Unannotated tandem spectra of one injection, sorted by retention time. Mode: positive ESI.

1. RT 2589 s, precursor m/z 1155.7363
<mz>589.089 667.478 767.968 845.881 965.693 983.713 988.812 1063.856 1123.994 1137.870</mz>
<intensity>34.1 29.1 30.8 28.8 35.1 28.9 26.2 27.2 33.4 100.0</intensity>

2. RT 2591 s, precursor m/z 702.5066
<mz>184.026 351.404 503.417 540.668 643.744 683.706 684.722 685.600</mz>
<intensity>100.0 2.1 2.4 13.8 2.6 2.5 6.1 7.2</intensity>

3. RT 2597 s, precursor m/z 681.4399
<mz>146.983 184.073 185.076 227.199 307.110 343.818 344.258 363.171 556.469 557.473</mz>
<intensity>8.7 100.0 11.5 8.7 6.7 5.9 5.0 22.6 82.5 59.0</intensity>

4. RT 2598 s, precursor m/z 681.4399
<mz>475.256 556.615 557.558 569.563 593.482 623.623 625.491 662.776 663.637 664.552</mz>
<intensity>17.7 100.0 74.1 25.3 23.7 27.8 23.9 24.6 79.6 33.5</intensity>

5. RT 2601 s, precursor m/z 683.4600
<mz>132.138 314.341 355.068 359.029 370.404 371.204 429.091 500.446 552.606 665.542</mz>
<intensity>12.3 49.0 6.0 13.5 100.0 8.2 10.1 8.8 87.7 5.4</intensity>

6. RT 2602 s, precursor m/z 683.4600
<mz>413.396 552.774 558.621 623.576 624.665 625.732 651.751 664.700 665.642 666.615</mz>
<intensity>14.9 100.0 13.6 22.7 37.1 22.3 14.3 42.6 57.8 24.8</intensity>

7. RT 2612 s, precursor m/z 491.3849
<mz>365.344 417.406 431.453 433.497 434.492 435.297 455.483 473.460 474.448 483.178</mz>
<intensity>4.1 4.0 21.2 10.6 8.5 6.3 9.9 100.0 6.3 4.5</intensity>

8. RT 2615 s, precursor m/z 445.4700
<mz>132.103 139.042 189.175 289.178 307.201 314.372 315.225 427.424 428.431 429.117</mz>
<intensity>64.5 2.8 9.6 3.2 3.5 100.0 2.9 7.7 3.2 31.4</intensity>

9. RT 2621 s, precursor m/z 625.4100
<mz>251.088 341.165 387.231 411.364 503.451 515.406 517.436 533.376 569.407 607.516</mz>
<intensity>10.1 8.9 9.4 9.3 8.4 25.8 36.8 44.0 35.0 100.0</intensity>

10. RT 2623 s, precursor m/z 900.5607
<mz>281.153 309.303 640.663 715.769 815.802 838.609 840.789 842.732 882.467 883.589</mz>
<intensity>54.0 55.9 47.7 88.7 37.7 32.0 38.0 45.2 100.0 38.3</intensity>

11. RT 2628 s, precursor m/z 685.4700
<mz>149.045 221.084 341.018 342.018 355.070 356.070 359.028 360.028 429.088 430.089</mz>
<intensity>38.2 36.3 44.3 46.1 74.8 76.0 100.0 95.1 54.3 82.6</intensity>

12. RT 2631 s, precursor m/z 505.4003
<mz>407.282 417.390 429.321 445.522 447.440 449.447 459.365 469.418 487.480 488.381</mz>
<intensity>9.3 5.6 5.6 12.0 5.7 8.7 10.9 14.0 100.0 11.2</intensity>

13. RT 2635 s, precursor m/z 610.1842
<mz>149.045 221.084 239.095 281.051 285.010 299.062 355.070 400.985 415.036 418.995</mz>
<intensity>16.1 24.8 17.2 12.5 26.5 21.3 100.0 10.2 10.4 7.3</intensity>

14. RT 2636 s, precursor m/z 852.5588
<mz>118.073 184.073 187.225 276.278 286.989 311.297 392.159 618.607 670.097 765.444</mz>
<intensity>3.3 100.0 3.3 3.8 6.7 4.1 3.6 3.8 4.2 24.5</intensity>

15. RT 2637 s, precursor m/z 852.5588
<mz>287.007 667.479 764.946 765.661 767.825 793.652 794.692 816.766 834.798 835.877</mz>
<intensity>64.3 39.1 14.4 100.0 15.0 13.6 11.9 11.6 77.5 20.3</intensity>

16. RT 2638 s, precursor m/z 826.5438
<mz>184.057 625.660 626.657 641.746 739.635 741.578 767.741 771.523 808.633 809.638</mz>
<intensity>39.8 14.2 17.4 27.5 26.0 18.4 27.8 17.2 100.0 14.1</intensity>

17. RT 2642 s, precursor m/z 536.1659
<mz>149.045 167.055 221.084 223.063 281.051 299.062 341.018 344.976 359.028 415.036</mz>
<intensity>50.8 14.2 10.2 9.4 55.9 100.0 8.2 21.2 16.7 46.9</intensity>

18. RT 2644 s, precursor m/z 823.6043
<mz>123.117 184.073 202.107 283.263 284.185 340.321 366.336 402.212 623.498 823.603</mz>
<intensity>14.2 4.3 14.8 5.5 18.2 100.0 6.1 9.6 31.4 36.2</intensity>

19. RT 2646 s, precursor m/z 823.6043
<mz>283.305 284.152 340.348 402.193 567.411 623.570 649.608 705.652 723.647 805.671</mz>
<intensity>10.0 14.1 61.3 18.4 9.3 100.0 4.4 19.6 25.1 5.4</intensity>

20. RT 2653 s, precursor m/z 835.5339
<mz>155.010 184.073 185.077 207.998 355.070 475.214 479.186 652.496 652.588 748.492</mz>
<intensity>13.1 100.0 12.1 18.1 9.7 13.4 19.5 30.8 17.8 67.3</intensity>

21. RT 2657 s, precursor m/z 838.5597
<mz>525.648 653.645 751.731 778.636 779.708 780.701 795.095 802.710 820.689 821.753</mz>
<intensity>6.1 100.0 7.0 4.7 24.5 4.7 4.7 5.0 28.5 8.5</intensity>

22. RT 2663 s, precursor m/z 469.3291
<mz>329.195 330.239 409.456 411.298 413.363 433.448 450.488 451.418 452.371 460.716</mz>
<intensity>84.2 12.9 15.4 11.9 16.0 12.6 39.8 100.0 46.6 13.7</intensity>

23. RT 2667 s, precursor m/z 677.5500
<mz>125.000 184.073 185.077 186.077</mz>
<intensity>2.6 100.0 28.1 12.3</intensity>

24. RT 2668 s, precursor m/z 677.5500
<mz>184.008 185.024 186.015 555.429 619.602 621.452 658.886 659.618</mz>
<intensity>100.0 31.2 16.2 10.0 2.3 10.0 2.5 19.7</intensity>

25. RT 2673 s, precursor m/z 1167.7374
<mz>669.693 833.617 863.916 909.804 1051.810 1082.672 1105.922 1107.943 1131.944 1149.791</mz>
<intensity>43.4 85.2 43.9 34.5 38.1 59.4 54.0 46.3 97.3 100.0</intensity>

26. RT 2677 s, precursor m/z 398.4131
<mz>97.101 102.091 109.101 268.299 338.343 338.373 352.356 368.389 370.401 380.389</mz>
<intensity>4.8 8.7 4.0 4.4 10.6 8.0 9.5 33.6 4.7 100.0</intensity>

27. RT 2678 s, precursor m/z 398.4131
<mz>299.148 324.340 338.365 339.406 342.391 352.419 363.381 368.454 380.443 381.416</mz>
<intensity>26.3 3.6 9.6 4.4 9.4 16.8 8.2 17.6 100.0 59.8</intensity>

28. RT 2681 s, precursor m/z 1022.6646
<mz>518.548 536.522 623.718 867.830 896.041 915.276 937.658 949.640 1004.822 1005.748</mz>
<intensity>69.5 31.4 23.5 24.6 46.2 24.7 52.5 37.0 100.0 63.1</intensity>

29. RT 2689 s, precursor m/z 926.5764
<mz>286.974 357.285 665.633 666.739 776.661 777.873 828.741 852.680 866.804 908.736</mz>
<intensity>29.1 25.3 27.2 72.6 85.6 36.7 26.7 29.8 31.9 100.0</intensity>

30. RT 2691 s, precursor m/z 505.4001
<mz>283.176 407.409 445.496 447.483 449.418 451.469 469.551 477.700 487.540 488.491</mz>
<intensity>4.0 5.6 6.6 6.0 14.1 4.1 14.7 5.6 100.0 11.5</intensity>

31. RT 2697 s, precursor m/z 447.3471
<mz>83.089 85.088 99.072 141.070 148.950 166.987 289.114 307.145 429.500 431.166</mz>
<intensity>2.6 18.8 15.2 91.2 5.4 3.4 99.2 100.0 3.0 2.8</intensity>

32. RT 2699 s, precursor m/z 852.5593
<mz>184.162 287.098 667.670 765.658 766.542 793.746 794.675 811.196 834.740 835.684</mz>
<intensity>6.3 9.2 13.2 100.0 11.9 6.2 6.3 6.8 43.6 9.1</intensity>

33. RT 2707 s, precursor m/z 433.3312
<mz>85.046 127.098 141.098 148.949 275.098 289.117 293.251 320.887 322.920 415.444</mz>
<intensity>15.8 27.8 43.7 33.5 95.8 100.0 19.0 64.8 53.6 70.5</intensity>

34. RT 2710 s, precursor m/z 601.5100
<mz>227.219 269.245 270.303 309.352 313.298 314.280 315.306 545.461 583.559 584.488</mz>
<intensity>4.2 5.9 6.3 4.1 51.2 100.0 54.1 4.7 15.4 5.6</intensity>

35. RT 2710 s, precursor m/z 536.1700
<mz>149.045 167.055 221.084 223.063 281.051 299.061 341.017 344.976 359.028 415.036</mz>
<intensity>50.2 15.7 10.9 10.1 58.3 100.0 9.1 20.1 16.8 45.6</intensity>

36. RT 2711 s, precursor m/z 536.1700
<mz>281.087 503.157 517.661 519.168</mz>
<intensity>19.2 33.2 6.1 100.0</intensity>

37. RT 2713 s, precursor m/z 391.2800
<mz>71.065 113.081 149.033 167.023 251.078 261.017 279.144 315.382 335.364 373.416</mz>
<intensity>6.6 24.8 79.3 17.8 2.8 20.0 100.0 2.1 2.0 19.5</intensity>

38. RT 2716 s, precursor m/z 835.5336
<mz>184.073 185.077 207.998 299.063 356.072 357.069 650.521 652.492 652.599 748.491</mz>
<intensity>100.0 11.6 5.3 6.6 6.4 5.7 9.7 4.7 7.1 22.5</intensity>

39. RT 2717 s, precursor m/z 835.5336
<mz>355.056 356.154 575.604 649.557 650.607 748.589 750.741 776.735 817.738 818.676</mz>
<intensity>4.5 6.0 5.1 13.2 100.0 8.3 5.5 10.6 29.3 4.3</intensity>

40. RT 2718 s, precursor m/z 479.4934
<mz>140.103 308.376 419.489 421.348 423.383 433.478 449.544 460.547 461.492 462.480</mz>
<intensity>100.0 18.1 5.7 9.2 14.4 52.6 6.6 8.9 72.8 14.0</intensity>

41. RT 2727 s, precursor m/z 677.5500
<mz>184.073 185.077 186.077</mz>
<intensity>100.0 27.8 12.5</intensity>

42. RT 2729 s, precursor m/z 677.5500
<mz>184.001 185.004 185.995 340.337 555.418 621.377 658.663 659.630</mz>
<intensity>100.0 36.0 11.9 2.9 3.3 4.0 2.8 20.4</intensity>

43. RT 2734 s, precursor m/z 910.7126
<mz>283.020 285.057 575.630 628.740 648.577 649.626 650.615 651.639 892.867 893.733</mz>
<intensity>19.2 14.7 7.0 8.9 30.1 43.2 100.0 13.8 15.0 9.8</intensity>

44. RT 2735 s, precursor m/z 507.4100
<mz>225.094 447.467 448.455 449.399 451.340 461.532 471.546 477.521 489.530 490.406</mz>
<intensity>2.5 8.1 8.0 6.2 7.3 9.4 10.4 2.7 100.0 6.8</intensity>

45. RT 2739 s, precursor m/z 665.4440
<mz>541.598 553.368 591.479 605.698 607.478 608.471 609.495 646.727 647.537 648.617</mz>
<intensity>12.1 20.0 11.9 19.7 89.2 34.1 100.0 24.8 56.3 19.5</intensity>

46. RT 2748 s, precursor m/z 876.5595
<mz>547.492 691.191 691.884 789.588 814.802 816.776 817.740 844.773 858.760 859.787</mz>
<intensity>23.5 20.9 31.9 18.1 19.7 28.8 39.9 21.5 36.3 100.0</intensity>

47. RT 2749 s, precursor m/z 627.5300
<mz>203.210 269.275 270.202 314.350 339.305 340.306 341.330 571.433 609.753</mz>
<intensity>2.4 2.3 4.6 100.0 27.6 56.0 41.9 2.6 5.2</intensity>

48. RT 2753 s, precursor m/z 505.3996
<mz>195.099 363.385 386.449 403.337 417.502 445.467 469.508 470.540 487.532 497.080</mz>
<intensity>6.0 8.2 6.6 6.3 10.3 8.0 7.7 8.5 100.0 8.7</intensity>

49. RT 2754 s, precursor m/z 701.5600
<mz>184.045 641.555 642.554 683.674</mz>
<intensity>100.0 11.2 8.0 17.3</intensity>

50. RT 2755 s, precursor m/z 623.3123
<mz>267.273 313.226 322.024 511.465 563.561 567.400 604.809 606.217</mz>
<intensity>40.3 2.2 27.3 2.6 2.5 27.1 6.5 100.0</intensity>

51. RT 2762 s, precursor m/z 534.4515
<mz>447.321 461.390 474.501 476.511 479.146 498.604 499.511 515.874 516.572 517.546</mz>
<intensity>15.5 13.7 10.7 14.3 10.9 14.9 8.8 17.4 100.0 23.9</intensity>

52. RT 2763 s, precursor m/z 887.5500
<mz>340.347 344.394 582.517 625.620 626.694 627.639 829.755 855.684 869.869</mz>
<intensity>2.3 2.3 2.7 20.6 35.9 100.0 2.6 10.0 11.5</intensity>

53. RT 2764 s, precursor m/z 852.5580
<mz>184.050 596.621 597.556 667.728 740.831 765.646 794.787 834.000 834.790 835.830</mz>
<intensity>100.0 11.5 11.2 10.6 6.6 19.7 7.6 7.2 54.2 7.5</intensity>

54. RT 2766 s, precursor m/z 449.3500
<mz>85.073 141.080 142.117 289.186 290.234 291.191 308.247 309.302 391.465 431.491</mz>
<intensity>11.8 53.7 41.6 38.6 76.9 73.8 18.6 20.6 25.1 100.0</intensity>

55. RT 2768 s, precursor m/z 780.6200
<mz>125.000 184.073 185.077 186.078 227.201 255.232</mz>
<intensity>2.2 74.6 14.4 5.7 97.8 100.0</intensity>

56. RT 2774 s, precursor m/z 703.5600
<mz>183.990 184.977 185.989 643.535 684.619 685.607</mz>
<intensity>100.0 24.4 7.0 2.2 4.9 14.4</intensity>

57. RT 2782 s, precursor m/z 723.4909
<mz>146.982 184.073 500.482 518.492 540.474 541.475 664.467</mz>
<intensity>15.8 7.0 2.4 2.8 100.0 2.2 41.8</intensity>

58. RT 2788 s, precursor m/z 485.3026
<mz>359.189 425.318 427.434 428.503 429.390 439.244 450.501 466.549 467.440 468.452</mz>
<intensity>9.9 11.5 7.5 6.6 12.2 12.5 6.9 46.5 100.0 22.7</intensity>

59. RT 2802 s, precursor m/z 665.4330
<mz>146.982 419.400 479.234 497.242 535.297 540.475 541.477 553.304 591.359 647.422</mz>
<intensity>29.2 24.6 14.6 36.2 46.7 51.4 100.0 27.0 76.1 97.3</intensity>

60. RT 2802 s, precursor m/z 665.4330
<mz>540.600 541.609 553.420 591.489 609.432 647.544 648.410</mz>
<intensity>7.8 5.8 2.3 11.1 38.6 100.0 2.1</intensity>

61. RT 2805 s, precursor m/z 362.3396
<mz>97.108 99.064 149.196 157.142 235.282 291.298 303.326 305.848 344.325 345.183</mz>
<intensity>12.0 11.8 7.6 7.3 12.7 7.2 11.6 8.1 62.6 100.0</intensity>

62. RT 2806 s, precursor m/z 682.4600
<mz>123.117 184.073 185.077 186.077 187.081 341.307 342.147 416.183 514.242 570.303</mz>
<intensity>5.2 100.0 48.0 51.7 11.2 7.7 9.6 20.5 9.4 9.6</intensity>

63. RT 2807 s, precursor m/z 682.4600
<mz>184.052 340.352 341.399 342.334 343.407 624.642 626.420 648.589 664.544 665.605</mz>
<intensity>15.0 23.4 45.0 59.7 17.1 14.6 100.0 19.3 65.5 47.4</intensity>

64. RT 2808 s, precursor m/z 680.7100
<mz>125.000 184.073 185.077 186.077</mz>
<intensity>2.1 100.0 26.7 13.5</intensity>

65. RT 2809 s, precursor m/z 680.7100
<mz>184.009 185.018 186.032 340.389 341.367 342.156 424.380 556.519 662.609 663.654</mz>
<intensity>67.3 24.0 10.2 100.0 98.7 3.2 2.8 3.8 3.9 3.6</intensity>

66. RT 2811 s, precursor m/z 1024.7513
<mz>99.044 111.044 133.086 155.070 227.200 255.232 283.263 309.279</mz>
<intensity>2.6 2.7 2.1 2.7 96.8 50.9 100.0 2.3</intensity>

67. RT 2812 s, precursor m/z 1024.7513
<mz>227.119 255.190 283.218 415.437 487.416 543.517 587.502 1006.790 1007.830</mz>
<intensity>43.0 31.5 100.0 2.3 2.8 2.7 2.1 3.0 18.1</intensity>

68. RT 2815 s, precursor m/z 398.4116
<mz>299.163 338.386 342.351 352.364 356.390 363.414 366.403 370.430 380.412 381.339</mz>
<intensity>11.4 25.7 3.0 4.9 32.4 4.7 3.1 5.8 100.0 18.0</intensity>

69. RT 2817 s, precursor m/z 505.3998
<mz>209.260 323.383 443.520 445.516 447.524 449.546 459.653 473.514 488.525 497.066</mz>
<intensity>26.5 24.5 33.8 100.0 34.5 26.9 32.6 40.9 61.8 47.5</intensity>

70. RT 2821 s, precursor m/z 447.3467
<mz>99.114 141.075 149.020 287.794 289.136 307.220</mz>
<intensity>7.8 53.7 3.3 2.5 100.0 22.1</intensity>

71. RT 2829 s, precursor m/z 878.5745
<mz>612.704 623.614 790.856 791.699 818.790 819.826 820.766 846.638 860.782 861.724</mz>
<intensity>22.0 25.2 18.0 100.0 16.9 25.0 27.9 21.0 51.3 32.4</intensity>

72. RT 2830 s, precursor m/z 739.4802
<mz>183.989 184.949 503.413 556.473 598.569 679.603 680.529 681.608 683.482 721.663</mz>
<intensity>47.1 5.4 2.8 4.7 10.1 9.5 100.0 3.0 2.7 7.7</intensity>

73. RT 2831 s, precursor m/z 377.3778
<mz>95.086 97.065 97.101 109.101 111.117 121.101 123.117 125.096 137.132 149.132</mz>
<intensity>53.2 36.7 46.9 94.7 41.0 51.2 100.0 48.2 42.3 45.9</intensity>

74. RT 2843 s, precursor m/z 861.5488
<mz>518.924 523.255 601.626 676.720 776.681 801.882 817.753 829.803 843.766 844.866</mz>
<intensity>12.4 11.0 100.0 42.9 23.6 12.6 10.1 19.7 66.1 18.9</intensity>

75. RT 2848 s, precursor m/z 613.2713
<mz>239.229 327.291 339.313 340.118 341.330 356.120 357.118 358.081 594.861 596.192</mz>
<intensity>32.6 9.7 11.7 24.3 3.7 3.7 4.8 4.7 7.2 100.0</intensity>

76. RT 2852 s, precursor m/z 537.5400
<mz>149.045 150.044 167.055 281.051 282.051 299.062 300.062 345.976 360.029 416.037</mz>
<intensity>84.3 18.2 24.0 55.3 58.4 91.6 100.0 29.0 19.5 58.5</intensity>

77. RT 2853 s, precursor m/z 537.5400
<mz>253.234 281.057 282.075 481.324 504.167 505.338 520.076 521.194</mz>
<intensity>2.4 8.5 8.8 3.3 28.9 2.9 100.0 7.1</intensity>

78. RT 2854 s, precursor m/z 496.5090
<mz>283.169 440.364 461.541 478.558 479.466 480.106</mz>
<intensity>2.1 2.9 5.1 39.7 100.0 3.6</intensity>

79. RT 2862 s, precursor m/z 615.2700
<mz>239.239 240.291 327.397 340.181 341.089 342.064 596.375 597.535 598.343</mz>
<intensity>20.1 7.5 2.8 6.8 3.4 10.6 5.7 25.0 100.0</intensity>

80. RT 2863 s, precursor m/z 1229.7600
<mz>704.575 753.596 938.903 971.405 1169.323 1194.688 1197.750 1212.095 1213.054 1214.023</mz>
<intensity>75.4 36.3 94.6 36.6 49.0 38.6 42.6 100.0 73.8 42.5</intensity>

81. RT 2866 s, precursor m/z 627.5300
<mz>265.333 289.301 314.388 321.295 339.327 341.351 342.349 343.367 345.323 553.526</mz>
<intensity>41.9 23.2 79.0 21.9 25.3 42.2 53.9 38.9 100.0 17.8</intensity>

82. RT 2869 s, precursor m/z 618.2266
<mz>121.128 123.116 157.179 276.764 283.266 425.870 520.585 568.477 600.538 618.226</mz>
<intensity>2.0 3.5 1.9 2.3 2.8 2.3 3.2 1.9 3.2 100.0</intensity>

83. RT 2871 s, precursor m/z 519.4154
<mz>279.234 309.387 459.540 461.372 463.411 473.516 477.423 500.881 501.587 502.672</mz>
<intensity>3.4 3.9 4.8 9.4 20.3 4.4 4.8 8.4 100.0 10.3</intensity>

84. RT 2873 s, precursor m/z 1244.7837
<mz>538.552 541.478 685.592 690.853 892.354 953.724 1195.801 1202.264 1226.847 1227.932</mz>
<intensity>51.8 39.1 69.6 36.9 43.8 54.2 55.2 52.1 100.0 47.8</intensity>

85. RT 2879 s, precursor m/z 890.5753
<mz>599.655 623.670 624.571 630.701 728.696 831.719 857.689 858.693 872.728 873.629</mz>
<intensity>5.0 17.1 100.0 10.1 5.0 6.7 4.4 42.6 47.0 4.4</intensity>

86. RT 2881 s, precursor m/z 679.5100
<mz>184.060 185.011 186.059 340.411 623.615 661.651 662.690</mz>
<intensity>100.0 20.9 4.1 6.8 10.7 9.7 5.3</intensity>

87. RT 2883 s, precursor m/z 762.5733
<mz>184.041 283.026 505.137 575.623 576.735 577.585 621.610 704.633 744.691 745.719</mz>
<intensity>24.1 3.5 3.3 10.4 10.4 100.0 44.9 15.2 10.9 4.8</intensity>

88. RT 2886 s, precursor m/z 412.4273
<mz>301.123 342.322 352.338 356.419 376.379 377.416 382.468 393.426 394.421 395.401</mz>
<intensity>11.7 21.1 17.3 5.7 7.2 54.7 7.9 5.9 100.0 63.7</intensity>

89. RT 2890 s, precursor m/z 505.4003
<mz>393.420 431.484 445.439 447.466 448.446 449.361 473.559 487.515 488.564 497.054</mz>
<intensity>4.2 4.0 6.6 6.4 11.9 33.3 11.6 100.0 7.3 6.2</intensity>

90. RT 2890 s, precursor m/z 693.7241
<mz>184.073 185.077 186.077 340.357 354.372</mz>
<intensity>100.0 17.3 5.4 5.5 22.3</intensity>

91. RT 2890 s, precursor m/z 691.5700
<mz>125.000 184.073 185.077 186.077</mz>
<intensity>3.2 100.0 26.9 11.5</intensity>

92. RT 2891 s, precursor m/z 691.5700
<mz>184.083 185.055 186.056 567.492 672.662 673.681</mz>
<intensity>100.0 30.5 9.2 2.1 5.5 16.1</intensity>

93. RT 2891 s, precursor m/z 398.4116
<mz>97.101 109.065 111.117 300.324 324.362 352.392 354.370 368.389 370.404 380.389</mz>
<intensity>6.6 3.1 2.9 5.7 5.2 6.5 2.6 19.0 100.0 52.7</intensity>

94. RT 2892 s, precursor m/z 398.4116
<mz>299.183 300.367 338.376 354.348 363.371 370.456 371.406 380.408 381.425 398.417</mz>
<intensity>14.4 4.2 6.3 4.7 3.4 89.7 11.9 89.7 21.2 100.0</intensity>

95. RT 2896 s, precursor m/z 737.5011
<mz>184.012 185.083 227.221 552.671 595.542 596.540 661.577 718.771 719.623 720.709</mz>
<intensity>29.3 4.4 4.7 3.5 7.2 100.0 9.5 3.6 15.1 5.5</intensity>

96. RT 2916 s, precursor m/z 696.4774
<mz>221.153 363.171 364.175 419.234 420.237 527.254 528.258 536.299 584.320 640.382</mz>
<intensity>40.9 55.5 61.3 29.1 28.8 45.2 99.1 29.1 100.0 29.9</intensity>

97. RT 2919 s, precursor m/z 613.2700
<mz>239.196 269.189 327.290 340.059 355.121 356.107 357.069 358.080 594.674 596.116</mz>
<intensity>25.4 5.8 61.9 13.4 6.9 14.8 19.7 17.2 11.2 100.0</intensity>

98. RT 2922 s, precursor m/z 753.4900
<mz>569.550 570.558 693.552 694.552 695.509</mz>
<intensity>15.0 18.9 95.5 100.0 2.3</intensity>

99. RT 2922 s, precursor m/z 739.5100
<mz>155.010 184.073 185.077 211.036 265.252 401.244 598.485 608.674 624.390 680.443</mz>
<intensity>12.0 100.0 12.8 7.4 3.1 3.0 2.5 3.0 4.3 5.1</intensity>

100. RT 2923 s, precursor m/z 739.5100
<mz>184.022 184.997 265.228 598.606 603.739 608.835 679.572 680.613 681.618 721.747</mz>
<intensity>45.5 10.8 7.4 28.0 10.3 15.6 42.4 100.0 15.8 18.9</intensity>

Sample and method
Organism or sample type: Homo sapiens
MS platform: LTQ Orbitrap Velos
Sample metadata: time: 48 h; treatment: mock infection (control); method: lipidomics LC-MS/MS, HSST3 column, positive mode; material: primary lung fibroblasts
Data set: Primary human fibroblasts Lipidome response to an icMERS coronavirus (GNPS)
